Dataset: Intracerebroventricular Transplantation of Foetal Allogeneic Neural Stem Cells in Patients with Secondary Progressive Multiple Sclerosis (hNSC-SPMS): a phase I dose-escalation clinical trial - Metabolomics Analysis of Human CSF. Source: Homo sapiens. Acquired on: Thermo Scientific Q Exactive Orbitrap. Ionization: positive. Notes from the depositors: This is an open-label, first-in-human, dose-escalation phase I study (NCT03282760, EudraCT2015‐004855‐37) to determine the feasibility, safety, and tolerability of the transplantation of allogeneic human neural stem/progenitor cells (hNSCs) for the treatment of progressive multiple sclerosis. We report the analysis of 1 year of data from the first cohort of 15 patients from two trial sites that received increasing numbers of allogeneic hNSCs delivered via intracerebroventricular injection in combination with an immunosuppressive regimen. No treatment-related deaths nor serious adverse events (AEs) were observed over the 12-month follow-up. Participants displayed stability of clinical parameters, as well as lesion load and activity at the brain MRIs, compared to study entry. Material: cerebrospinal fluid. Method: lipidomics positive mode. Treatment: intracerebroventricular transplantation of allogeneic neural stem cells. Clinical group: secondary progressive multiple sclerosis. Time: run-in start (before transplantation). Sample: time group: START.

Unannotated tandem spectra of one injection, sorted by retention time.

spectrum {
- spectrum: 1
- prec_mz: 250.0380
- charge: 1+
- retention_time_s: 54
m/z	intensité
227.023	100
229.001	66
247.012	46
77.110	38
214.012	37
}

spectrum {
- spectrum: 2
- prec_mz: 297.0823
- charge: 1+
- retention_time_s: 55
m/z	intensité
283.031	100
281.051	32
266.999	22
91.058	20
225.043	11
73.047	6
167.120	5
63.887	4
}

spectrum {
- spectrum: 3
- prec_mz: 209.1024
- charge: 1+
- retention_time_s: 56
m/z	intensité
167.056	100
135.081	90
149.024	36
149.045	17
169.035	11
}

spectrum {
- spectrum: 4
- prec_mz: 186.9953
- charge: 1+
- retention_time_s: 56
m/z	intensité
104.993	100
139.027	3
103.870	3
89.029	3
54.026	2
}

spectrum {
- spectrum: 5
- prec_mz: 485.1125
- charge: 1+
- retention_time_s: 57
m/z	intensité
116.624	100
322.889	91
89.674	73
62.121	72
}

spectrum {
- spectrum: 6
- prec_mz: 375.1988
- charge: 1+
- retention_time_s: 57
m/z	intensité
375.199	100
206.998	25
91.058	25
222.922	20
}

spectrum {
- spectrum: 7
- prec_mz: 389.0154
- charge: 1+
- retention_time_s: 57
m/z	intensité
104.993	100
230.107	46
299.062	43
209.167	39
295.885	36
182.997	34
139.997	33
}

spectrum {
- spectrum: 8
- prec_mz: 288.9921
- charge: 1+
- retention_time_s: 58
m/z	intensité
104.993	100
64.978	93
206.988	57
221.908	52
121.993	43
64.010	35
}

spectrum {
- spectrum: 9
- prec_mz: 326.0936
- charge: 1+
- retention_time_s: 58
m/z	intensité
261.031	100
174.755	22
64.424	22
252.221	22
102.917	22
56.110	21
67.608	21
65.796	19
}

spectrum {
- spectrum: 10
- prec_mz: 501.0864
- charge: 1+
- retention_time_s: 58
m/z	intensité
239.684	100
95.717	91
381.315	85
60.882	76
60.908	73
61.477	65
}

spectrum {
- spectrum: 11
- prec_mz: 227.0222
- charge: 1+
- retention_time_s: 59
m/z	intensité
144.032	100
62.983	55
162.043	39
121.017	35
139.027	29
181.074	29
163.064	14
136.025	12
227.021	11
186.786	10
}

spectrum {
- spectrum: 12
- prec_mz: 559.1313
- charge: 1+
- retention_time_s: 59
m/z	intensité
160.917	100
398.226	85
121.831	83
55.995	66
}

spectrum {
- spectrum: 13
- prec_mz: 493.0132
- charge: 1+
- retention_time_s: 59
m/z	intensité
104.993	100
235.018	63
246.011	60
58.048	45
95.976	39
}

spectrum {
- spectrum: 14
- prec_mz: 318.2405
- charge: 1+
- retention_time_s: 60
m/z	intensité
318.239	100
119.010	82
103.599	80
104.826	73
97.168	73
126.035	71
63.189	71
98.490	67
60.839	64
}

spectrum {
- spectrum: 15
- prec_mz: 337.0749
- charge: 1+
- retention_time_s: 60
m/z	intensité
337.075	100
80.999	8
123.144	7
63.904	6
}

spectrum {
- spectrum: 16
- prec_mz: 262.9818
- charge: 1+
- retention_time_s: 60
m/z	intensité
161.066	100
119.019	88
179.076	85
104.993	75
137.029	39
101.009	15
201.806	11
124.873	10
161.206	10
70.993	8
}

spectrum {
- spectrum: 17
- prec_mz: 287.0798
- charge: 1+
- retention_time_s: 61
m/z	intensité
204.994	100
263.029	75
227.022	68
240.237	68
}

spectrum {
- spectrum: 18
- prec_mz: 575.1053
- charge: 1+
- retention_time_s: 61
m/z	intensité
303.885	100
99.755	95
72.486	90
58.116	82
157.265	79
70.360	79
54.365	76
50.114	64
}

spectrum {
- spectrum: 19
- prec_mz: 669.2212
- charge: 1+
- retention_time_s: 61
m/z	intensité
59.061	100
102.978	94
365.743	85
138.976	85
274.189	85
198.142	74
}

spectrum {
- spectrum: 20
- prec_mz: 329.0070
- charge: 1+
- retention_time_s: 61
m/z	intensité
104.993	100
247.004	15
227.022	9
208.033	5
134.079	5
169.799	5
151.052	5
64.945	4
172.018	4
57.975	4
}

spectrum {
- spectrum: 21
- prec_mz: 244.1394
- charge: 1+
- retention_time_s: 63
m/z	intensité
119.019	100
161.066	88
179.076	73
137.030	67
142.035	60
160.046	36
101.009	10
184.082	5
124.025	4
203.112	3
}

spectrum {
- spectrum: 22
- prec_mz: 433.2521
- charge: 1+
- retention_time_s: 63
m/z	intensité
59.061	100
375.199	17
104.993	8
231.843	7
186.994	7
140.946	6
202.900	6
56.063	5
}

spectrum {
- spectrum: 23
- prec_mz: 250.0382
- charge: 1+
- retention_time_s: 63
m/z	intensité
229.001	100
247.011	79
227.021	68
245.238	47
103.939	44
150.943	42
55.964	42
}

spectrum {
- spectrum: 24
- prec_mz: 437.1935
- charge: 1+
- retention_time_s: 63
m/z	intensité
437.191	100
238.816	38
115.865	32
69.084	26
}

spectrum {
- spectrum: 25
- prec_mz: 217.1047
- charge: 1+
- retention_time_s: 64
m/z	intensité
217.105	100
142.834	14
128.172	14
135.150	14
68.017	11
}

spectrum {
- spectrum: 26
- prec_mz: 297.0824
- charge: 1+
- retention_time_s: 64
m/z	intensité
283.030	100
281.051	26
91.058	26
266.999	22
225.043	11
73.048	6
248.987	4
103.065	4
}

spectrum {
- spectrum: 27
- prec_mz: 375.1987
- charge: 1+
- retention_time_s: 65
m/z	intensité
375.199	100
358.194	17
57.071	5
56.903	4
}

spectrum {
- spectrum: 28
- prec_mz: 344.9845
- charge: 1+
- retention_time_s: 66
m/z	intensité
104.993	100
261.031	57
321.348	12
275.150	12
146.124	11
97.068	9
82.944	8
51.041	7
}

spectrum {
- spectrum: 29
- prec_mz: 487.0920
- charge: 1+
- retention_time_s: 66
m/z	intensité
487.093	100
59.061	60
277.763	52
158.474	51
52.186	49
111.279	45
60.488	41
}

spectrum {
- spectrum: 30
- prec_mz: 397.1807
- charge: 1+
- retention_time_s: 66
m/z	intensité
355.074	100
322.870	52
93.948	49
146.939	45
}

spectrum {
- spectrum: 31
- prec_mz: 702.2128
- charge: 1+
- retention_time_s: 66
m/z	intensité
681.003	100
258.832	95
246.267	91
400.875	90
376.950	88
353.961	82
258.720	78
55.025	70
}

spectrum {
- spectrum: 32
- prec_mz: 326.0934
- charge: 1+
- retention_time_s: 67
m/z	intensité
261.031	100
112.992	15
160.216	15
185.497	14
60.881	13
183.536	13
104.600	13
77.787	13
71.537	12
}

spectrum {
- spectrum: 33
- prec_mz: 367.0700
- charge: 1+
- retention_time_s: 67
m/z	intensité
186.280	100
63.470	98
121.732	89
60.932	74
}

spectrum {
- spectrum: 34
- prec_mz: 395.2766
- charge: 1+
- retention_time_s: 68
m/z	intensité
395.277	100
82.006	12
55.947	10
50.988	9
}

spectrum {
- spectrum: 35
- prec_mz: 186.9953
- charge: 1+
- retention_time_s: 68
m/z	intensité
104.993	100
145.097	9
119.769	7
131.455	7
121.017	6
62.554	6
149.589	6
136.633	6
71.524	6
}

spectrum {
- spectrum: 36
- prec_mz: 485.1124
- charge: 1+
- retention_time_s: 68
m/z	intensité
106.135	100
122.952	94
141.916	90
174.143	89
85.112	87
}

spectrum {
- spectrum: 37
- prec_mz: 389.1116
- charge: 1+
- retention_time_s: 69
m/z	intensité
104.993	100
96.993	47
209.937	35
158.084	34
180.946	32
76.013	31
67.030	29
}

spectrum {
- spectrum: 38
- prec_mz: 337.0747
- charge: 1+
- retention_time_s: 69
m/z	intensité
337.075	100
64.997	3
182.851	3
303.360	3
91.084	2
52.929	2
}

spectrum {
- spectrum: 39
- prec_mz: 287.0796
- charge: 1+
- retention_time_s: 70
m/z	intensité
227.022	100
227.041	56
229.000	33
165.994	28
263.028	27
204.888	26
161.005	25
118.051	24
}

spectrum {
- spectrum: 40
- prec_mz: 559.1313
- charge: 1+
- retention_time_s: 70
m/z	intensité
492.694	100
437.009	92
468.541	90
318.080	86
}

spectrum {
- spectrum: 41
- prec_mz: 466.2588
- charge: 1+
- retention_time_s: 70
m/z	intensité
191.107	100
421.772	70
135.080	60
136.906	55
}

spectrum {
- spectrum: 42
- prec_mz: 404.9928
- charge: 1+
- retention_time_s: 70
m/z	intensité
104.993	100
129.002	65
383.712	64
121.856	63
134.117	62
51.919	54
55.029	53
67.056	52
}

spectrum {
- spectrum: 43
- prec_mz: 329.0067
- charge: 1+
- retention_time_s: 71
m/z	intensité
104.993	100
227.022	80
247.009	29
229.003	16
51.015	13
83.086	11
}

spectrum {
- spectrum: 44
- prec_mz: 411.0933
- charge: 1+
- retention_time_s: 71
m/z	intensité
411.094	100
104.992	1
403.247	1
227.119	1
}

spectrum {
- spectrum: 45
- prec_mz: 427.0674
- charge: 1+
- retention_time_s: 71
m/z	intensité
410.191	100
166.082	85
279.191	80
81.868	75
}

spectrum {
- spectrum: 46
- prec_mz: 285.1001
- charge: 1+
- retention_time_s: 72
m/z	intensité
227.040	100
225.043	98
225.062	54
227.021	16
226.044	10
229.020	10
268.979	4
229.000	4
224.064	3
}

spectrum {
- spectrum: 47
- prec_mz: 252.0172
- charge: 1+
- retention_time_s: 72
m/z	intensité
168.055	100
167.055	62
229.001	48
247.012	40
210.104	30
230.998	17
229.020	14
249.011	12
150.045	11
149.046	9
}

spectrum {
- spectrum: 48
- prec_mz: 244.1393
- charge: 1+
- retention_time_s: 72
m/z	intensité
119.019	100
179.076	83
161.066	79
137.030	75
142.035	55
160.046	31
101.009	12
124.025	5
184.082	4
}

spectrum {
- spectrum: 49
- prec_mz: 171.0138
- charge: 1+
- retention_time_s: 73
m/z	intensité
89.072	100
171.015	88
72.045	65
147.906	44
58.066	40
}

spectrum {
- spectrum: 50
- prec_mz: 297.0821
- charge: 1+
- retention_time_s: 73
m/z	intensité
283.030	100
281.050	27
91.058	20
266.999	19
225.043	16
73.048	13
265.019	5
93.021	2
}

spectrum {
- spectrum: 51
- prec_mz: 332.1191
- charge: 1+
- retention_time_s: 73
m/z	intensité
223.064	100
267.105	49
185.037	46
203.005	46
175.836	43
194.056	42
71.935	36
}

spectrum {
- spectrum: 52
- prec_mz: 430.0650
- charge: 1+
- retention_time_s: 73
m/z	intensité
323.764	100
309.687	95
222.244	89
184.068	84
221.122	79
}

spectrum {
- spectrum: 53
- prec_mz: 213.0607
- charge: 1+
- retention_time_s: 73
m/z	intensité
171.032	100
171.014	94
171.049	37
53.001	25
}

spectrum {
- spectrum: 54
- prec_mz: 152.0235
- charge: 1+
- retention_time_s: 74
m/z	intensité
98.034	100
73.003	90
89.975	79
88.928	75
}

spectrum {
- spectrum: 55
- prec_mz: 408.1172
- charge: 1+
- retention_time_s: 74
m/z	intensité
91.058	100
359.028	99
344.977	35
73.048	23
342.997	19
370.311	9
133.907	7
156.984	6
}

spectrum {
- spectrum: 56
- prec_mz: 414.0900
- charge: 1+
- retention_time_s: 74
m/z	intensité
414.093	100
91.058	20
244.293	12
198.010	11
50.040	9
}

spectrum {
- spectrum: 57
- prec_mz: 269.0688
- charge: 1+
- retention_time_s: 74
m/z	intensité
104.993	100
227.021	86
167.056	44
229.001	38
247.011	23
227.041	14
209.101	14
245.033	14
229.831	11
167.043	11
}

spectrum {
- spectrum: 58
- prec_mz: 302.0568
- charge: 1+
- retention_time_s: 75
m/z	intensité
302.060	100
286.028	8
83.707	8
107.330	7
120.646	7
76.535	6
50.338	5
}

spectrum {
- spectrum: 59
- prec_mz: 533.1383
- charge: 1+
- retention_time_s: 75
m/z	intensité
253.084	100
186.840	94
224.976	93
334.933	85
246.821	84
64.064	79
74.873	74
}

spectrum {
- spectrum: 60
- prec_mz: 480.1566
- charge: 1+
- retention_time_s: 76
m/z	intensité
91.058	100
370.007	65
288.959	60
432.330	60
153.069	55
60.078	54
77.037	51
}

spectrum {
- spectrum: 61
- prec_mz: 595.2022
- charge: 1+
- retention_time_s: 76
m/z	intensité
59.061	100
234.031	57
302.761	56
229.007	55
458.068	52
556.050	49
199.806	45
172.120	44
}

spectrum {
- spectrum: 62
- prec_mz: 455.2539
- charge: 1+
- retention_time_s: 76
m/z	intensité
59.061	100
176.145	45
55.931	36
128.929	35
56.031	34
}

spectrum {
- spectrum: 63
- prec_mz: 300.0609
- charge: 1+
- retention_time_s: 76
m/z	intensité
300.062	100
286.028	11
284.028	7
282.052	5
91.058	2
269.996	2
267.997	2
293.730	1
70.928	1
}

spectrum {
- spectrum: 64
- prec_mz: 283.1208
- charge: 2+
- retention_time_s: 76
m/z	intensité
225.043	100
223.064	59
301.059	15
227.022	11
285.029	3
207.032	2
}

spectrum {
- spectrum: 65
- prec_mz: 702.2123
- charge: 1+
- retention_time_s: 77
m/z	intensité
359.028	100
517.970	88
171.555	78
179.334	78
145.057	74
121.505	72
64.437	71
107.689	71
52.376	63
62.653	60
}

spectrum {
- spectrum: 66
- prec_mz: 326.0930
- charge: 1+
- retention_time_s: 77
m/z	intensité
261.030	100
122.906	19
90.960	18
119.928	18
}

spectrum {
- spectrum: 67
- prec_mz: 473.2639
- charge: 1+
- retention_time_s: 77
m/z	intensité
59.061	100
92.161	47
246.995	31
95.647	31
}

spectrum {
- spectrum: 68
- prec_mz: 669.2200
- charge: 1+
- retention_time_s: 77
m/z	intensité
59.061	100
601.184	83
219.786	77
347.283	74
538.341	69
389.020	66
62.050	51
}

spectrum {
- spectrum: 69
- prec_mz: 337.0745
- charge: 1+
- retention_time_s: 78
m/z	intensité
337.075	100
254.234	8
183.013	8
135.179	7
141.050	7
157.932	7
110.900	7
150.991	7
54.972	6
}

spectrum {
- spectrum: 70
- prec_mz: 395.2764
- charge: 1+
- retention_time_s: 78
m/z	intensité
395.275	100
251.952	20
216.000	20
143.050	19
356.407	19
124.133	19
109.088	17
160.926	15
73.064	14
52.034	14
}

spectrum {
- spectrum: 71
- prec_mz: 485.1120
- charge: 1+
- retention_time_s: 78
m/z	intensité
269.593	100
318.419	97
96.624	86
123.811	83
72.062	83
93.102	81
71.863	77
78.682	75
77.221	67
50.514	64
}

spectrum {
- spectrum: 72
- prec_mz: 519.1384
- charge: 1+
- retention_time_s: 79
m/z	intensité
299.062	100
338.115	78
453.453	74
478.488	72
471.016	69
83.062	56
}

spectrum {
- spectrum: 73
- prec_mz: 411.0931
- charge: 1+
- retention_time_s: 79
m/z	intensité
411.093	100
104.993	3
344.256	2
238.076	2
}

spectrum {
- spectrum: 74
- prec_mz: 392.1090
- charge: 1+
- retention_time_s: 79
m/z	intensité
91.058	100
223.068	82
332.922	70
149.024	70
302.059	69
150.027	66
215.881	62
290.090	61
126.872	58
145.150	57
}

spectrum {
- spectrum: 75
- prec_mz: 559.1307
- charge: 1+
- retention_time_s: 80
m/z	intensité
254.295	100
82.960	94
355.998	93
80.942	81
84.868	80
59.937	71
}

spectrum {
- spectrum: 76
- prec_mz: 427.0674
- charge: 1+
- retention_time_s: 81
m/z	intensité
59.061	100
136.661	97
249.411	92
149.176	86
142.698	85
57.805	78
53.881	73
}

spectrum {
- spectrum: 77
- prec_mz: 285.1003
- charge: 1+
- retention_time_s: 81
m/z	intensité
225.042	100
227.041	98
225.062	49
227.021	15
229.020	11
281.250	9
196.844	7
55.040	5
}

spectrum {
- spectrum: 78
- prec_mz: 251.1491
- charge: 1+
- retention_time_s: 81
m/z	intensité
167.055	100
209.103	20
149.045	13
135.080	7
169.034	3
137.934	3
106.068	3
}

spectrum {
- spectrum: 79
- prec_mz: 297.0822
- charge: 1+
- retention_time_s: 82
m/z	intensité
283.030	100
281.051	31
91.058	23
266.999	18
225.043	14
73.048	7
265.022	3
251.003	3
}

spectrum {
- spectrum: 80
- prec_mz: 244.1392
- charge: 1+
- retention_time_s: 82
m/z	intensité
119.019	100
161.066	93
179.076	75
137.029	67
142.035	67
160.046	36
101.009	10
184.081	5
179.053	4
161.044	3
}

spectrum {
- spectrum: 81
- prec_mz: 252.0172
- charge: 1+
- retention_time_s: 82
m/z	intensité
168.056	100
167.056	55
96.505	31
63.844	25
66.837	24
}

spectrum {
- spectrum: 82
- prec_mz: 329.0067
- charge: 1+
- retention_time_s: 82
m/z	intensité
104.993	100
134.997	10
194.051	10
271.161	9
247.932	8
}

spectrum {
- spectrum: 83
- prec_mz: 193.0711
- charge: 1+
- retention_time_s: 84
m/z	intensité
169.052	100
169.035	32
159.193	27
117.927	24
}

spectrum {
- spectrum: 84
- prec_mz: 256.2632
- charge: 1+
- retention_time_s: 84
m/z	intensité
256.263	100
207.520	46
214.590	41
50.209	39
64.898	36
}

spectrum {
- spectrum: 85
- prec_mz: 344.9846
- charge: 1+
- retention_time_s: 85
m/z	intensité
261.031	100
104.993	67
303.055	18
300.106	15
303.361	15
332.724	15
191.912	15
157.155	15
321.202	14
325.732	14
}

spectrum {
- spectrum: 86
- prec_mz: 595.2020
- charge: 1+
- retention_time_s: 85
m/z	intensité
59.061	100
73.012	37
101.943	36
132.154	36
74.092	34
}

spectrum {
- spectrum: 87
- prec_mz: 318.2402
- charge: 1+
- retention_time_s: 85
m/z	intensité
318.242	100
221.158	77
165.947	74
294.093	72
270.077	70
57.929	64
}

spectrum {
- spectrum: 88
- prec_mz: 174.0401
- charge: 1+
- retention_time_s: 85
m/z	intensité
169.035	100
88.341	83
131.603	76
85.013	70
97.526	69
87.279	63
75.612	61
73.662	59
52.559	58
51.129	53
}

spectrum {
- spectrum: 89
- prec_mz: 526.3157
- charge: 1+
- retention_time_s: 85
m/z	intensité
106.646	100
165.169	93
207.061	92
125.387	91
69.243	88
60.118	79
63.229	72
}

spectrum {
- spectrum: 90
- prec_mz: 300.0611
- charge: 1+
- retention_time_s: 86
m/z	intensité
300.062	100
284.030	9
286.030	7
282.053	5
91.058	3
234.087	3
204.089	3
}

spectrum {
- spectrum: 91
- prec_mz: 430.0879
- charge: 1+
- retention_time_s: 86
m/z	intensité
91.058	100
360.025	93
320.802	70
273.863	63
393.660	61
301.719	60
289.974	59
68.018	54
69.043	53
}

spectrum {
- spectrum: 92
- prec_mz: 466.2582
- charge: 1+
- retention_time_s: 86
m/z	intensité
191.107	100
359.027	77
64.009	57
148.134	56
63.093	54
}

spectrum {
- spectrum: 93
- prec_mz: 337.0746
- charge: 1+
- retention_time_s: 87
m/z	intensité
337.074	100
320.027	73
52.916	56
290.735	56
}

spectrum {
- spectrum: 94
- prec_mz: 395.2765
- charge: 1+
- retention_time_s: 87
m/z	intensité
395.276	100
222.715	27
202.035	27
141.790	26
54.352	24
152.285	23
220.993	23
59.398	19
65.344	18
55.881	18
}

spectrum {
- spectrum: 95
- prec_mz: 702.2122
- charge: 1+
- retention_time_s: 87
m/z	intensité
285.012	100
642.749	74
299.057	72
407.729	70
67.890	65
399.889	60
}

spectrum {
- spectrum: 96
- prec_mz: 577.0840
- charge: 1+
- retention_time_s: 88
m/z	intensité
405.493	100
88.251	94
392.609	94
145.527	92
102.696	91
87.892	90
112.957	83
242.337	83
55.698	78
112.803	71
}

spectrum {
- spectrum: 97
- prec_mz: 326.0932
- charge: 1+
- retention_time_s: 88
m/z	intensité
261.030	100
293.702	19
270.226	18
112.071	17
}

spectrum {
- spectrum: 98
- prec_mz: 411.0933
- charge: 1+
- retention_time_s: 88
m/z	intensité
411.094	100
104.993	2
337.852	2
70.003	2
}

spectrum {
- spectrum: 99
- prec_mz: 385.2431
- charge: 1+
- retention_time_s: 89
m/z	intensité
175.045	100
63.896	20
110.964	19
108.086	18
}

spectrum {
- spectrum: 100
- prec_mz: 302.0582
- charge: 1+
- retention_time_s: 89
m/z	intensité
302.060	100
78.997	17
115.881	17
188.196	15
}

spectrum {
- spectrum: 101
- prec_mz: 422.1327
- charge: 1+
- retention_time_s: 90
m/z	intensité
310.751	100
91.058	96
248.741	87
371.066	80
314.872	74
61.011	68
71.011	67
68.958	63
}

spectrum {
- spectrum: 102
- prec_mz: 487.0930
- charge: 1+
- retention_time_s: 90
m/z	intensité
487.095	100
437.651	80
183.962	71
194.013	66
73.105	62
}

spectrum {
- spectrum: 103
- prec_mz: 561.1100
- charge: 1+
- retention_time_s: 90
m/z	intensité
307.543	100
120.383	99
86.548	94
216.636	91
80.819	88
109.037	88
170.064	81
86.347	81
60.302	74
56.130	63
}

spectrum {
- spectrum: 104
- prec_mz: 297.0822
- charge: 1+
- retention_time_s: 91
m/z	intensité
283.030	100
281.051	27
91.058	22
266.999	18
225.043	16
73.048	8
265.020	7
229.003	3
}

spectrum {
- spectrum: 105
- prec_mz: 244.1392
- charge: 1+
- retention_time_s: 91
m/z	intensité
119.019	100
161.066	84
179.076	71
137.030	70
142.035	64
160.046	34
101.009	8
228.040	7
184.081	6
68.918	3
}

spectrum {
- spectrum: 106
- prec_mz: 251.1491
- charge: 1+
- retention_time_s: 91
m/z	intensité
167.055	100
209.102	19
149.045	13
169.035	4
135.081	3
}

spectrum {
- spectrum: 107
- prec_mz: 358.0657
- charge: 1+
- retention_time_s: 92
m/z	intensité
300.062	100
91.058	26
299.061	16
288.007	8
284.032	8
358.070	7
93.055	6
92.057	5
73.048	5
191.107	5
}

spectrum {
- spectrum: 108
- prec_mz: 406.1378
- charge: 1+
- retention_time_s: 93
m/z	intensité
252.153	100
328.651	98
263.799	94
95.115	94
269.941	89
}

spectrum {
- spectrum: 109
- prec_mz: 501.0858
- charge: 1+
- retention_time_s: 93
m/z	intensité
407.137	100
451.259	97
145.830	83
208.253	77
}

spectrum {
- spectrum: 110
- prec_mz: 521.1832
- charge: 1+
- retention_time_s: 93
m/z	intensité
59.061	100
299.063	6
282.210	5
74.977	5
}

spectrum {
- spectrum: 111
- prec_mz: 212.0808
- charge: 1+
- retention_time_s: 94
m/z	intensité
170.035	100
170.053	79
169.052	32
169.036	22
160.142	14
195.925	12
199.865	11
79.915	10
67.936	10
}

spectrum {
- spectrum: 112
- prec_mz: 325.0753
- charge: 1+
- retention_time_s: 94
m/z	intensité
302.060	100
285.009	21
262.767	11
136.886	11
123.077	10
65.033	9
85.066	9
}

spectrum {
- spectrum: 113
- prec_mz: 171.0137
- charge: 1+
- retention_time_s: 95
m/z	intensité
89.072	100
72.045	71
171.015	62
67.966	38
57.071	30
56.950	29
}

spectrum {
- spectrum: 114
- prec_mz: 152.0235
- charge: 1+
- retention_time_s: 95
m/z	intensité
76.710	100
63.484	99
116.748	98
73.247	97
51.901	97
53.690	96
65.425	87
82.409	87
}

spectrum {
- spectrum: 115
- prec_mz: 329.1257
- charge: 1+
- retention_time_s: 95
m/z	intensité
227.023	100
104.993	26
246.707	23
68.837	22
146.517	20
79.374	18
63.760	18
62.422	17
}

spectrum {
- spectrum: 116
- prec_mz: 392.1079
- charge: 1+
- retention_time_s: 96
m/z	intensité
302.060	100
228.041	80
91.058	77
227.040	54
225.061	49
149.023	48
226.043	47
169.053	45
224.064	41
301.057	39
}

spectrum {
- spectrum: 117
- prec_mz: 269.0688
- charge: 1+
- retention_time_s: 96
m/z	intensité
227.022	100
167.055	48
229.001	42
247.011	23
209.103	15
104.993	13
192.982	8
182.957	8
83.872	6
}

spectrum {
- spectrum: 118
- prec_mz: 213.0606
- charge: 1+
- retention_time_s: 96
m/z	intensité
171.031	100
171.014	85
171.047	18
88.077	18
75.996	16
123.904	16
126.084	16
99.031	15
147.108	15
}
